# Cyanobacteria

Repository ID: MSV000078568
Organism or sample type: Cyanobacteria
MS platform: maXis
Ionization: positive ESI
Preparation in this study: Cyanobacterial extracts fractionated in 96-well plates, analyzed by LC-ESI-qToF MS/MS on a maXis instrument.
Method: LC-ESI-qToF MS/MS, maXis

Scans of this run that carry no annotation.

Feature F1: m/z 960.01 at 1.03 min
m/z|RelativeIntensity
959.96|100
897.60|8
371.19|7
441.32|7
684.94|6
918.09|6
927.28|6
719.16|6
790.10|5
842.47|5

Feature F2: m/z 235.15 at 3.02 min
m/z|RelativeIntensity
235.13|100
135.05|13
186.98|10
222.02|9
152.95|9
76.33|8
195.12|8
215.14|8
197.03|8
135.08|8
178.99|8
139.06|8
215.98|7
165.00|7
70.28|7
190.51|7
195.91|7
215.03|6
235.09|6
174.89|6
212.98|6
213.92|6

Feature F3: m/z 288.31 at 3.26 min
m/z|RelativeIntensity
288.29|100
286.31|19
114.06|7
268.30|7
117.07|7
119.19|7
197.13|7
250.94|7
230.26|7
164.93|7
201.07|6
227.00|6
175.11|6
174.03|6
184.95|6
213.08|6
270.92|6
212.95|6
245.28|6
212.65|6
277.61|6
228.05|6

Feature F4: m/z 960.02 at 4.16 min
m/z|RelativeIntensity
959.96|100
842.24|14
709.66|10
242.93|9
379.12|9
758.70|8
226.96|8
960.09|8
402.84|8
835.42|8
842.86|8
818.66|7
842.31|7
927.67|7
416.95|7
810.63|6
854.18|6
860.49|6

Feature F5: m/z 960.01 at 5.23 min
m/z|RelativeIntensity
959.97|100
816.73|10
568.77|7
419.21|7
794.65|7
843.94|7
907.27|7
957.98|7
772.31|7
843.85|7
959.77|7
908.65|7
582.77|6
621.51|6
439.14|6
874.56|6
343.13|6
885.71|6
614.81|6
617.08|6
699.07|6
824.77|6

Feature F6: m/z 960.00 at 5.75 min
m/z|RelativeIntensity
959.97|100
835.11|11
351.89|10
226.95|9
873.72|9
288.93|9
762.75|8
447.91|8
661.64|8
821.80|8
915.33|8
945.68|7
338.17|7
738.96|7
872.87|7
442.05|7
822.74|7
721.07|7
878.65|7
950.94|7
944.64|7

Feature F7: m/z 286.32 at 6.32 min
m/z|RelativeIntensity
286.31|100
284.29|15
284.33|11
220.94|10
255.64|6
269.00|6
229.59|5
63.67|5
206.90|5
184.03|5
74.99|5
253.93|5
160.99|5
267.21|5
286.13|4
78.71|4
246.93|4
286.27|4
137.13|4
147.99|4
206.96|4
89.80|4

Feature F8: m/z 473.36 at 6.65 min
m/z|RelativeIntensity
473.34|100
158.96|18
438.73|11
428.19|8
249.05|7
412.52|7
235.05|7
473.08|7
435.05|7
361.07|7
324.92|7
471.18|7
292.91|6
337.48|6
110.57|6
225.96|6
473.02|6
446.83|6

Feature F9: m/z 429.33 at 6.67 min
m/z|RelativeIntensity
429.32|100
226.95|19
359.26|11
282.62|9
281.15|9
344.85|9
394.27|9
282.90|9
388.21|9
317.21|8
426.60|8
216.94|8
227.96|8
386.88|8
320.89|8
362.89|8
234.91|8
290.98|8
314.33|8
385.16|7
429.39|6

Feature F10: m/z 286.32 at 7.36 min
m/z|RelativeIntensity
286.31|100
284.30|10
220.93|7
116.57|5
160.03|4
253.11|4
191.18|4
209.00|4
227.10|4
268.30|4
215.03|4
183.28|3
210.98|3
157.68|3
180.07|3
200.24|3
240.93|3
260.89|3
187.00|3
190.05|3
286.03|3
120.10|3

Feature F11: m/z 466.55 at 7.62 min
m/z|RelativeIntensity
466.53|100
242.28|11
391.06|10
463.78|9
263.18|9
158.97|9
143.99|8
355.13|8
379.82|8
202.99|8
463.27|8
246.97|7
441.68|7
332.47|7
339.94|7
424.88|7
224.10|6
301.14|6
466.28|6
466.74|6
443.12|6

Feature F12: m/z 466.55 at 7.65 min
m/z|RelativeIntensity
466.54|100
262.93|9
423.80|8
436.93|8
304.81|8
64.12|7
441.89|7
446.19|7
314.74|7
397.33|6
401.17|6
463.16|6
65.61|6
446.27|6
442.19|6
464.81|6
303.88|5
425.18|5
427.21|5
444.80|5
278.62|5
365.93|5

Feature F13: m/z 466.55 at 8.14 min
m/z|RelativeIntensity
466.54|100
466.66|5
466.79|5
159.97|5
416.22|5
413.52|4
365.21|4
466.49|4
442.20|4
443.24|4
305.27|4
364.99|4
270.32|4
420.18|4
466.61|4
384.33|4
463.85|4
244.96|3
353.05|3
336.03|3
354.26|3

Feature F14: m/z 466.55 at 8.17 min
m/z|RelativeIntensity
466.53|100
262.93|8
288.92|6
280.17|6
466.32|6
165.11|5
370.18|5
373.94|4
424.19|4
195.11|4
226.94|4
353.29|4
177.16|4
405.18|4
466.27|4
330.82|4
172.05|4
342.06|4
463.22|4
401.93|4
439.38|4

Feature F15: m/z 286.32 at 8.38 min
m/z|RelativeIntensity
286.31|100
284.30|13
198.78|7
174.03|6
212.61|6
192.01|6
220.94|6
268.31|6
201.95|6
161.13|5
240.11|5
262.95|5
215.03|5
247.90|5
116.07|5
202.09|5
259.77|5
284.33|5

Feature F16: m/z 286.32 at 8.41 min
m/z|RelativeIntensity
286.31|100
284.29|14
276.47|12
112.12|9
286.20|9
220.94|8
113.13|8
107.97|8
183.08|8
152.72|8
204.88|7
244.14|7
284.33|7
265.07|6

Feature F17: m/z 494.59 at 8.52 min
m/z|RelativeIntensity
494.57|100
288.92|28
492.55|11
226.95|9
291.17|7
373.21|7
494.90|6
354.88|6
367.80|6
259.03|6
290.92|6
430.92|6
322.34|5
158.96|5
382.38|5
494.35|5
255.88|5
424.90|4

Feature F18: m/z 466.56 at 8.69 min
m/z|RelativeIntensity
466.53|100
466.32|11
357.56|4
407.00|4
466.82|4
262.11|3
349.86|3
121.07|3
203.90|3
359.28|3
427.30|3
444.12|3
222.10|3
226.95|3
243.94|3
419.16|3
426.14|3
218.95|3
371.26|3
398.89|3
458.62|3
262.92|3

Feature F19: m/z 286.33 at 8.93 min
m/z|RelativeIntensity
286.31|100
284.30|19
220.93|7
127.04|6
151.00|6
125.48|5
133.98|5
148.22|5
185.12|5
230.87|5
284.39|5
211.13|4
263.86|4
257.24|4
268.30|4
215.20|4
226.60|4
197.22|4
203.18|4
232.35|4
284.33|4
144.20|4

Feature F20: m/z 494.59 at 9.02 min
m/z|RelativeIntensity
494.57|100
226.95|17
270.31|13
362.93|11
288.93|11
423.11|8
489.82|8
128.81|8
492.83|7
385.19|7
282.32|7
356.91|7
426.14|7
159.04|6
235.07|6
325.84|6
268.29|6
491.40|6
97.61|6
220.93|6
401.27|6
140.07|6

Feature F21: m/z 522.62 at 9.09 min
m/z|RelativeIntensity
522.60|100
184.89|8
382.12|7
56.70|7
220.93|7
488.33|7
363.42|6
474.67|6
519.35|6
141.73|6
322.93|6
383.81|6
162.13|5
522.87|5
226.95|5
238.92|5
519.83|5
271.31|5
320.87|5
452.75|5
270.32|5
283.18|5

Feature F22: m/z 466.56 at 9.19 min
m/z|RelativeIntensity
466.54|100
466.83|3
262.93|2
464.23|2
387.50|2
398.34|2
314.87|2
193.97|2
214.25|2
242.32|2
360.45|2
385.29|2
374.37|2
442.21|2
272.95|1
330.90|1
423.66|1
443.81|1
462.59|1
226.95|1
285.64|1
260.95|1

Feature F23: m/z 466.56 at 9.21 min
m/z|RelativeIntensity
466.53|100
270.32|3
242.28|3
466.32|2
411.21|2
359.70|2
466.83|2
385.47|2
423.15|2
461.90|2
231.73|1
291.97|1
256.72|1
401.81|1
134.10|1
160.28|1
425.16|1
214.25|1
275.92|1
464.38|1
319.45|1
184.98|1

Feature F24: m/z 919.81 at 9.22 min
m/z|RelativeIntensity
226.96|100
677.96|62
789.99|49
430.92|48
252.06|46
557.27|46
825.79|45
854.84|45
793.25|44
299.09|42
783.04|40
808.75|40
821.88|39
498.90|37
739.64|37
569.24|36
659.37|35
217.05|34
344.85|33
565.95|29
362.93|26

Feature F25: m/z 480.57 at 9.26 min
m/z|RelativeIntensity
480.55|100
480.50|6
413.12|6
274.81|5
226.95|5
478.30|5
480.35|5
473.17|5
480.31|4
375.03|4
422.63|4
445.27|4
440.86|4
449.00|4
240.27|4
388.31|4
288.92|4
130.96|4
372.16|4
391.01|4
476.00|4
369.19|4

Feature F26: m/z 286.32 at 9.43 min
m/z|RelativeIntensity
286.31|100
284.33|14
144.10|9
270.88|9
107.33|8
128.41|8
130.95|8
242.87|7
101.30|7
140.96|7
187.17|7
220.93|6
232.37|6
268.30|5
277.88|5
121.67|5
284.30|4

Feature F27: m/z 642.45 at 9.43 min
m/z|RelativeIntensity
642.42|100
158.97|13
640.92|11
226.96|10
639.40|10
507.25|10
608.88|9
372.98|8
278.22|8
640.45|8
255.23|8
369.15|8
387.25|8
286.85|7
508.14|7
371.15|7
599.05|7
623.63|7
639.95|7
256.10|7
556.82|7
510.84|6

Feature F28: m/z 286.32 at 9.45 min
m/z|RelativeIntensity
286.31|100
220.93|19
284.29|12
215.14|10
268.91|9
265.25|9
227.02|8
74.28|7
268.30|7
160.13|7
126.87|6
167.17|6
172.36|6
239.33|6

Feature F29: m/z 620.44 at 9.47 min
m/z|RelativeIntensity
620.41|100
617.93|18
582.92|12
584.39|12
244.02|11
620.49|11
453.26|11
559.55|10
585.37|10
158.96|10
293.12|10
353.27|10
617.47|10
296.32|9
331.19|9
333.07|9
618.38|9
408.92|9
620.28|9
441.34|9
486.87|8
616.55|8

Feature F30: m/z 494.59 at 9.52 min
m/z|RelativeIntensity
494.57|100
492.55|16
226.95|8
220.93|8
391.35|6
288.92|6
492.32|5
494.65|5
320.86|5
242.28|5
54.86|5
209.23|4
356.91|4
405.77|4
357.88|4
156.53|4
319.28|4
64.62|4
322.40|4
463.29|4
419.17|4
492.41|4

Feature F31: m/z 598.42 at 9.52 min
m/z|RelativeIntensity
598.40|100
226.95|15
595.94|14
596.42|12
430.91|10
598.17|9
598.49|8
177.11|8
587.41|8
598.59|8
595.70|8
263.13|7
588.35|7
327.94|7
559.58|7
333.19|7
464.94|7
534.79|7
347.18|7
421.24|7
518.84|7

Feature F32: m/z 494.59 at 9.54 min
m/z|RelativeIntensity
494.56|100
288.92|18
492.54|14
226.95|11
356.90|9
242.29|8
200.20|5
430.13|5
314.84|5
280.91|5
352.80|5
270.31|5
178.17|5
295.02|5
394.55|4
471.80|4
463.87|4
321.95|4
425.90|4
96.88|4
125.13|4
362.92|4

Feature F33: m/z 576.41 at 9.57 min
m/z|RelativeIntensity
576.38|100
573.40|9
574.41|6
573.90|6
507.14|5
442.86|5
155.09|4
380.80|4
440.80|4
306.89|4
553.71|4
284.30|4
158.98|4
144.07|4
576.67|4
543.38|4
439.24|4
498.89|4
565.39|4
226.95|3
358.28|3
561.88|3

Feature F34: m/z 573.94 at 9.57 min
m/z|RelativeIntensity
573.90|100
491.12|45
570.36|45
288.93|44
463.12|43
554.56|40
133.08|39
294.93|38
260.89|36
305.17|35
440.15|33
507.13|32
226.95|30
371.17|28

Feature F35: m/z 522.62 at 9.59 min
m/z|RelativeIntensity
522.59|100
520.58|10
522.66|8
184.89|8
270.32|8
308.52|7
456.83|5
503.22|5
320.86|5
306.78|5
307.24|5
522.76|5
483.20|5
212.15|4
270.34|4
252.88|4
319.15|4
307.18|4
506.53|4
519.55|3

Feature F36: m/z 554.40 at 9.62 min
m/z|RelativeIntensity
554.37|100
551.63|10
551.88|9
177.11|7
188.11|7
417.80|7
543.38|6
161.11|6
342.83|6
312.31|6
342.35|6
551.33|6
461.71|6
550.90|6
469.33|5
489.87|5
552.89|5
552.58|5
552.38|5
220.94|5
417.24|5
176.44|5

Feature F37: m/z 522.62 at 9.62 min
m/z|RelativeIntensity
522.60|100
184.89|10
252.88|10
320.86|7
162.95|6
405.76|6
502.09|6
522.23|6
386.23|5
522.68|5
270.31|5
458.36|5
519.28|5
519.36|5
519.58|5
243.94|4
515.24|4
454.21|4
494.33|4
268.30|4
373.16|4
520.58|4

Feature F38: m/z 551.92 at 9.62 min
m/z|RelativeIntensity
551.89|100
550.29|76
551.63|76
158.97|65
542.41|65
237.12|64
549.26|63
417.73|62
436.86|59
270.98|56
491.29|56
528.99|56
410.97|55
214.66|53
548.87|53
525.94|50
548.32|50
305.91|49
238.95|47
348.89|45
543.37|42

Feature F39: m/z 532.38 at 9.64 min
m/z|RelativeIntensity
532.36|100
530.37|14
530.88|12
117.10|12
529.38|12
395.93|11
188.10|11
521.84|11
522.37|10
529.89|10
323.12|10
532.30|10
304.15|9
366.90|9
349.89|9
530.45|8
165.09|8
322.17|8
326.91|8
496.32|8
530.30|8
530.23|7

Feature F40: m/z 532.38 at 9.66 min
m/z|RelativeIntensity
532.36|100
226.95|16
529.88|12
521.87|10
157.09|8
530.37|8
426.80|7
529.38|7
256.27|7
507.41|6
210.61|6
523.63|6
532.08|6
499.35|6
507.63|6
252.96|6
133.08|5
406.25|5
532.26|5
529.55|5
326.34|5
513.38|5

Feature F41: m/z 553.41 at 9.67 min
m/z|RelativeIntensity
553.38|100
550.62|20
540.50|12
185.14|10
242.92|9
297.31|9
551.73|9
551.35|8
551.63|8
442.97|8
553.30|8
185.89|8
301.22|8
543.87|8
282.89|7
551.82|7
288.92|7
463.25|7
551.58|7

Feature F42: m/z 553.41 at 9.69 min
m/z|RelativeIntensity
553.38|100
550.63|22
494.57|9
543.90|9
173.15|9
425.33|9
382.77|8
550.92|8
307.92|8
518.85|8
385.18|7
214.15|7
551.34|7
255.28|7
306.88|7
491.17|6
550.69|6
539.02|6
551.62|5
550.59|5

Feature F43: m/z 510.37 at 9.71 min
m/z|RelativeIntensity
510.34|100
508.58|36
510.58|12
442.87|11
188.10|8
254.14|8
508.30|8
220.94|8
397.24|8
415.23|7
439.14|7
217.10|7
507.56|7
508.38|7
365.15|6
499.86|6
373.21|6
373.27|6
381.20|6
507.33|6
227.95|6
329.24|6

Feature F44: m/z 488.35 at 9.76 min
m/z|RelativeIntensity
488.33|100
485.34|17
418.87|11
236.14|9
485.85|8
144.07|8
346.24|8
351.19|8
252.87|7
208.94|7
223.90|7
486.37|7
424.90|7
459.86|7
488.61|7
340.20|7
288.92|7
443.19|6
477.33|6
158.96|6

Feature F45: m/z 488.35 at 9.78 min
m/z|RelativeIntensity
488.33|100
485.34|12
376.21|9
351.20|9
485.85|9
477.33|8
394.21|8
440.18|8
486.09|8
481.25|7
486.34|7
173.08|7
477.83|7
353.91|7
401.35|7
446.45|6
288.92|6

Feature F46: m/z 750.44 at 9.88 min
m/z|RelativeIntensity
709.37|100
710.38|41
711.38|30
712.38|24
747.85|17
296.17|10
566.89|9
657.04|9
362.93|9
693.33|8
235.13|8
294.93|8
511.27|8
709.14|8
750.42|8
100.14|8
629.07|8
747.42|8
401.15|8
413.26|7
378.91|7
382.83|7

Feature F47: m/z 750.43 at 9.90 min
m/z|RelativeIntensity
709.38|100
711.38|84
710.38|35
712.38|21
226.95|17
693.36|11
158.97|11
91.00|10
487.21|9
431.16|8
396.91|8
494.56|8
495.56|7
709.57|7
747.83|7
748.53|7
498.92|7
653.31|7
694.38|7
695.34|7
715.43|7
747.85|6

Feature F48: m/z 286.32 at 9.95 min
m/z|RelativeIntensity
286.31|100
284.33|16
220.94|10
284.29|10
268.30|10
84.69|9
162.79|8
131.68|8
119.08|8
253.10|8
199.64|7
268.17|7
118.76|7
261.90|7
286.58|5

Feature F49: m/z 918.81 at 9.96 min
m/z|RelativeIntensity
362.92|100
226.95|95
311.93|59
874.73|59
157.08|56
550.80|55
786.05|53
158.96|52
566.89|51
329.24|50
312.93|49
494.57|48
836.52|48
916.13|48
524.82|47
892.66|47
916.94|47
488.40|45
503.26|45
522.58|45
849.34|45
862.18|45

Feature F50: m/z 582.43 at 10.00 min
m/z|RelativeIntensity
582.40|100
580.42|14
430.91|11
226.95|9
447.90|9
378.89|8
202.89|8
157.08|8
571.94|8
227.95|7
90.98|7
571.43|7
582.32|7
582.66|7
272.19|6
579.92|6
173.16|6
252.88|6
562.31|6
579.66|6
308.89|6
416.27|6

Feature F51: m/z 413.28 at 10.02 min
m/z|RelativeIntensity
413.27|100
371.16|15
301.14|11
413.33|7
148.00|7
373.20|6
371.65|6
189.02|6
74.49|6
272.30|5
182.89|5
301.39|5
302.14|5
401.74|5
389.17|5
105.73|5
411.30|4
413.18|4

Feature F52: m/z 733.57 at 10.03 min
m/z|RelativeIntensity
733.54|100
226.95|12
135.00|9
729.50|9
605.36|9
158.97|8
283.26|8
698.99|8
731.50|8
320.87|8
494.58|7
582.40|7
462.79|7
578.00|7
430.92|6
663.81|6
669.19|6
220.94|6
294.86|6
363.93|6
393.30|6
447.91|6

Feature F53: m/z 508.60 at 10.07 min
m/z|RelativeIntensity
508.58|100
506.56|17
506.48|12
371.16|12
226.95|11
374.88|10
306.90|9
306.81|8
301.19|8
307.91|8
336.84|8
357.14|7
133.08|7
375.89|7
357.92|7
374.08|7
375.22|7
188.10|6
441.13|6
508.29|6
370.88|6
373.16|6

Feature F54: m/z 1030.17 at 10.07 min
m/z|RelativeIntensity
494.56|100
495.57|41
158.96|20
496.57|13
362.94|10
263.98|9
818.93|8
956.21|8
895.79|8
1025.73|8
280.93|8
999.45|8
1003.65|7
456.87|7
915.31|7
857.95|7
480.56|7
1003.59|7
294.94|7
842.59|7
962.20|7
218.89|6

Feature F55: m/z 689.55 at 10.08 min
m/z|RelativeIntensity
689.51|100
226.95|17
430.91|11
158.96|9
261.16|9
320.86|8
200.96|8
157.08|8
509.82|8
621.89|7
624.76|7
536.10|7
128.96|7
336.93|7
472.91|7
420.89|7
488.87|7
685.16|7
685.62|7
252.88|6
352.80|6
414.86|6

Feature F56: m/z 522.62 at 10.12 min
m/z|RelativeIntensity
522.60|100
184.89|3
388.84|3
522.74|3
271.32|3
520.58|3
265.10|2
410.32|2
417.32|2
298.32|2
242.11|2
454.19|2
134.04|2
434.34|2
518.35|2
249.92|2
490.82|2
365.73|2
520.82|2
304.26|2
320.86|2
435.97|2

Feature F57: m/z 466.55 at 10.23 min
m/z|RelativeIntensity
466.53|100
466.81|11
226.95|8
466.31|6
242.29|6
270.27|6
462.45|6
158.96|6
208.90|5
220.94|5
464.35|5
250.25|5
242.94|5
352.81|5
444.14|5
460.18|5
430.91|5
463.06|5
46.09|4
137.68|4

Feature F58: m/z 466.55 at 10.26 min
m/z|RelativeIntensity
466.53|100
466.32|11
226.95|7
466.82|7
463.78|5
314.16|5
214.26|4
336.49|4
437.97|4
128.95|4
301.17|4
420.52|4
249.12|4
466.61|4
242.28|4
464.30|4
466.20|4
398.81|4
401.26|4
430.91|4
243.94|3
313.17|3

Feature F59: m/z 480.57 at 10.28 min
m/z|RelativeIntensity
480.55|100
226.95|5
257.30|4
477.43|3
477.31|3
478.23|3
228.27|3
184.89|3
243.95|3
389.17|3
396.69|3
256.30|3
478.53|3
447.07|2
478.01|2
480.67|2
480.38|2

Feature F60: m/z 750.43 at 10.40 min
m/z|RelativeIntensity
709.38|100
711.38|64
710.38|30
712.39|29
494.57|25
184.89|21
226.95|17
495.56|12
243.94|12
362.93|11
158.97|10
710.23|10
431.92|10
750.54|10
524.81|10
695.35|10
459.32|9
713.39|9
496.59|9
430.92|9
297.99|9
643.05|9
